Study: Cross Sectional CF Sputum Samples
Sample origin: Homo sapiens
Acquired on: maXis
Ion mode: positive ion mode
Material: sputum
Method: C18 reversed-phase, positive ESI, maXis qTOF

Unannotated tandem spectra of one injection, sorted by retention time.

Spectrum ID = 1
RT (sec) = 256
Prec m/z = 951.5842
mass/charge	norm. int. %
240.1672	18
251.0991	14
274.1207	16
320.1868	13
442.2744	25
506.2309	13
558.2833	15
607.3045	17
634.3573	14
729.3821	14
731.4017	14
825.7911	15
938.1468	13
951.5922	100

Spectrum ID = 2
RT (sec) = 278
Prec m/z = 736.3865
mass/charge	norm. int. %
211.1501	18
215.1359	23
229.1530	100
235.1080	16
325.0287	15
376.1849	17
434.7809	15
439.2444	15
467.7266	15
499.1447	15
612.1991	19
630.3187	15
644.1689	16
704.3630	15

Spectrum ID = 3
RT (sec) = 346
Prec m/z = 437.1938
mass/charge	norm. int. %
84.0815	10
134.0629	9
141.1491	11
193.0483	11
210.0079	10
266.9052	11
280.2638	10
288.0244	7
292.9133	9
301.9607	10
303.1225	11
322.9857	8
418.9527	8
437.1948	100

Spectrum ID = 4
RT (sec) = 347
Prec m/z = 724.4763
mass/charge	norm. int. %
181.0571	6
201.1216	5
242.1835	5
265.7762	5
290.3435	5
311.2790	6
350.9840	5
352.1843	6
429.2033	5
437.1943	100
438.1966	23
439.2030	16
530.1918	5
545.0988	5

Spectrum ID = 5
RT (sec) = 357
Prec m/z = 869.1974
mass/charge	norm. int. %
101.0703	12
215.1369	14
231.0352	12
277.1540	16
417.2533	12
437.1908	20
438.1965	27
453.1676	100
454.1697	57
454.2310	12
455.1686	28
491.3012	14
510.9566	12
762.7313	14

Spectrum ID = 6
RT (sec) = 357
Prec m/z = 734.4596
mass/charge	norm. int. %
86.0932	9
124.1155	10
155.0781	8
161.0133	10
184.0748	25
185.1646	8
213.1683	10
425.2092	8
437.1916	100
438.1939	28
440.1862	9
459.1803	10
474.2410	8
568.6177	9

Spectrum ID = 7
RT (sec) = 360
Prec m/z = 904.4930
mass/charge	norm. int. %
146.9799	5
159.0944	3
163.0604	3
259.1099	3
261.0462	3
381.0065	3
431.2148	14
432.2203	6
433.2222	3
437.1880	5
490.2891	100
491.2907	25
492.2960	8
530.2784	4

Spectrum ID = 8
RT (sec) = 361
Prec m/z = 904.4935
mass/charge	norm. int. %
120.0804	3
146.9794	5
147.1127	2
189.1186	2
358.1683	4
431.2132	16
431.3125	3
432.2188	8
437.1899	3
443.2653	3
490.2886	100
491.2918	38
492.2956	8
548.2538	2

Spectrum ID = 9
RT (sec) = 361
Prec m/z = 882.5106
mass/charge	norm. int. %
103.0575	11
104.1068	11
178.1504	10
184.0734	83
233.1156	11
244.1020	11
431.2159	17
437.1931	10
450.2901	12
451.3067	10
468.3053	100
469.3129	40
490.2888	19
525.2775	10

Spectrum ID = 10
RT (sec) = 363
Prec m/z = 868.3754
mass/charge	norm. int. %
215.1697	3
224.8732	3
309.1567	3
380.9753	3
405.0878	3
438.1915	6
453.1669	100
454.1686	34
454.2336	3
455.1643	11
456.1700	5
593.9942	3
623.8615	3
748.2619	3

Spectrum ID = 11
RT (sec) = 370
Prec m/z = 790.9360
mass/charge	norm. int. %
87.1011	19
147.0765	25
212.0975	22
213.0840	18
259.1010	38
263.1089	18
341.1458	45
343.1471	23
358.1692	100
359.0665	18
359.1699	18
372.1830	28
437.1887	23
490.2863	46

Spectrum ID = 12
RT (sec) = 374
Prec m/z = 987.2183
mass/charge	norm. int. %
86.0985	5
104.1055	7
212.1053	10
261.1169	5
341.1457	6
358.1695	100
359.1728	14
359.2175	6
360.1654	5
437.1897	6
471.2560	11
472.2636	7
494.3261	6
540.3076	9
